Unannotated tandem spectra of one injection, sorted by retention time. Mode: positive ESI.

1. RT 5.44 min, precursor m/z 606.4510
| m/z | rel. int. |
|---|---|
| 70.0737 | 2 |
| 109.1023 | 2 |
| 135.1196 | 2 |
| 149.0526 | 1 |
| 149.1318 | 2 |
| 176.9067 | 1 |
| 203.1445 | 2 |
| 205.1973 | 1 |
| 263.0174 | 1 |
| 263.1386 | 2 |
| 263.1662 | 29 |
| 264.1585 | 1 |
| 265.1679 | 2 |
| 308.8907 | 1 |
| 342.2755 | 2 |
| 345.3068 | 2 |
| 366.2770 | 58 |
| 367.2899 | 8 |
| 368.2803 | 1 |
| 379.9826 | 1 |
| 465.3499 | 1 |
| 606.4530 | 100 |

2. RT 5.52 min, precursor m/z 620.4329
| m/z | rel. int. |
|---|---|
| 81.0706 | 1 |
| 86.0959 | 2 |
| 91.0726 | 1 |
| 93.0684 | 2 |
| 95.0825 | 3 |
| 105.0696 | 4 |
| 107.0860 | 4 |
| 109.1006 | 3 |
| 112.0771 | 15 |
| 133.1024 | 3 |
| 135.1156 | 3 |
| 138.0942 | 3 |
| 140.1094 | 2 |
| 149.1325 | 1 |
| 153.1140 | 1 |
| 154.1250 | 4 |
| 161.1259 | 3 |
| 173.0106 | 1 |
| 192.1817 | 3 |
| 194.1499 | 1 |
| 204.9871 | 1 |
| 217.1214 | 2 |
| 220.1717 | 2 |
| 225.2806 | 2 |
| 246.9169 | 1 |
| 256.8512 | 2 |
| 263.9566 | 2 |
| 278.2507 | 2 |
| 344.2349 | 1 |
| 344.2944 | 100 |
| 345.3000 | 15 |
| 360.2890 | 2 |
| 366.2733 | 2 |
| 413.9821 | 1 |
| 540.0067 | 1 |
| 601.8677 | 2 |

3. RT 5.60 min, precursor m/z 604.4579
| m/z | rel. int. |
|---|---|
| 83.0840 | 4 |
| 93.0711 | 2 |
| 95.0876 | 3 |
| 96.0429 | 2 |
| 103.0396 | 2 |
| 104.0585 | 3 |
| 133.0706 | 2 |
| 141.0693 | 2 |
| 142.0846 | 2 |
| 146.0727 | 2 |
| 157.1040 | 7 |
| 175.1149 | 2 |
| 184.1327 | 4 |
| 194.1913 | 2 |
| 203.1061 | 2 |
| 203.1425 | 2 |
| 205.1890 | 2 |
| 218.1526 | 2 |
| 224.1466 | 2 |
| 243.2410 | 2 |
| 250.1701 | 2 |
| 280.3114 | 3 |
| 282.3170 | 99 |
| 283.3169 | 11 |
| 298.3037 | 9 |
| 318.2525 | 2 |
| 327.2450 | 2 |
| 403.8805 | 3 |
| 406.3573 | 2 |
| 442.3646 | 2 |
| 454.7547 | 2 |
| 558.4437 | 2 |
| 560.4798 | 3 |
| 581.0339 | 3 |
| 587.3806 | 2 |
| 604.4608 | 100 |

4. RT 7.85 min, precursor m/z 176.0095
| m/z | rel. int. |
|---|---|
| 76.9979 | 8 |
| 79.0193 | 3 |
| 85.9525 | 2 |
| 86.0035 | 30 |
| 86.0403 | 2 |
| 86.0590 | 1 |
| 86.9920 | 6 |
| 91.0022 | 1 |
| 95.0085 | 100 |
| 95.9996 | 11 |
| 97.0055 | 3 |
| 102.9528 | 2 |
| 104.0135 | 44 |
| 105.0127 | 5 |
| 108.9962 | 1 |
| 109.9842 | 3 |
| 116.0049 | 43 |
| 116.1493 | 1 |
| 116.9963 | 2 |
| 118.0017 | 1 |
| 118.8676 | 1 |
| 118.9488 | 3 |
| 125.0108 | 17 |
| 126.0116 | 3 |
| 137.0061 | 1 |
| 146.0061 | 7 |
| 147.0042 | 1 |

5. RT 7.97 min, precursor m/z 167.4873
| m/z | rel. int. |
|---|---|
| 85.9658 | 8 |
| 87.0198 | 11 |
| 88.0119 | 12 |
| 95.0195 | 8 |
| 100.0028 | 100 |
| 100.9473 | 11 |
| 101.0033 | 21 |
| 101.9987 | 43 |
| 102.9666 | 8 |
| 104.0048 | 11 |
| 108.0206 | 10 |
| 109.0080 | 52 |
| 110.0038 | 10 |
| 111.0027 | 16 |
| 112.9437 | 7 |
| 119.9483 | 15 |
| 120.9415 | 7 |
| 121.9820 | 8 |
| 136.9156 | 4 |
| 138.0186 | 7 |
| 138.9915 | 21 |
| 139.9254 | 5 |
| 140.9856 | 4 |
| 152.0053 | 10 |
| 153.9630 | 5 |
| 155.0212 | 20 |
| 155.9559 | 14 |
| 156.0246 | 9 |
| 156.9436 | 20 |
| 160.9469 | 11 |

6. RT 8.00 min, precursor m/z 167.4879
| m/z | rel. int. |
|---|---|
| 89.9442 | 14 |
| 91.9867 | 28 |
| 92.9871 | 32 |
| 94.0233 | 13 |
| 100.0019 | 70 |
| 100.9750 | 25 |
| 100.9921 | 73 |
| 101.9971 | 100 |
| 102.9467 | 7 |
| 102.9712 | 13 |
| 103.0047 | 39 |
| 108.0183 | 31 |
| 108.9240 | 10 |
| 109.0074 | 53 |
| 111.0056 | 56 |
| 117.0218 | 11 |
| 119.0055 | 10 |
| 120.9803 | 25 |
| 134.9546 | 13 |
| 138.0241 | 15 |
| 138.9543 | 12 |
| 138.9927 | 21 |
| 147.9821 | 13 |
| 152.0049 | 10 |
| 154.9276 | 12 |
| 156.9292 | 11 |

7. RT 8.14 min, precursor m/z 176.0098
| m/z | rel. int. |
|---|---|
| 77.9163 | 2 |
| 77.9875 | 7 |
| 86.0041 | 36 |
| 86.0333 | 4 |
| 86.9935 | 9 |
| 95.0093 | 100 |
| 95.9963 | 11 |
| 103.9858 | 2 |
| 104.0134 | 25 |
| 105.0151 | 5 |
| 107.0066 | 5 |
| 112.8673 | 4 |
| 116.0059 | 11 |
| 116.9935 | 2 |
| 117.9962 | 2 |
| 125.0082 | 9 |
| 137.1286 | 4 |
| 146.0072 | 3 |
| 156.9853 | 3 |

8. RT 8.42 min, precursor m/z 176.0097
| m/z | rel. int. |
|---|---|
| 76.9976 | 5 |
| 77.9895 | 8 |
| 86.0037 | 20 |
| 86.1087 | 6 |
| 86.9935 | 5 |
| 89.9809 | 5 |
| 95.0102 | 100 |
| 97.0037 | 10 |
| 102.8625 | 3 |
| 104.0145 | 77 |
| 107.0036 | 8 |
| 116.0045 | 6 |
| 125.0119 | 21 |
| 146.0093 | 9 |

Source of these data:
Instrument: Maxis II HD Bruker q-TOF
Material: 7-hydroxy-3-[(4-methoxyphenyl)methyl]-2,3-dihydrochromen-4-one
Run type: standard
Title: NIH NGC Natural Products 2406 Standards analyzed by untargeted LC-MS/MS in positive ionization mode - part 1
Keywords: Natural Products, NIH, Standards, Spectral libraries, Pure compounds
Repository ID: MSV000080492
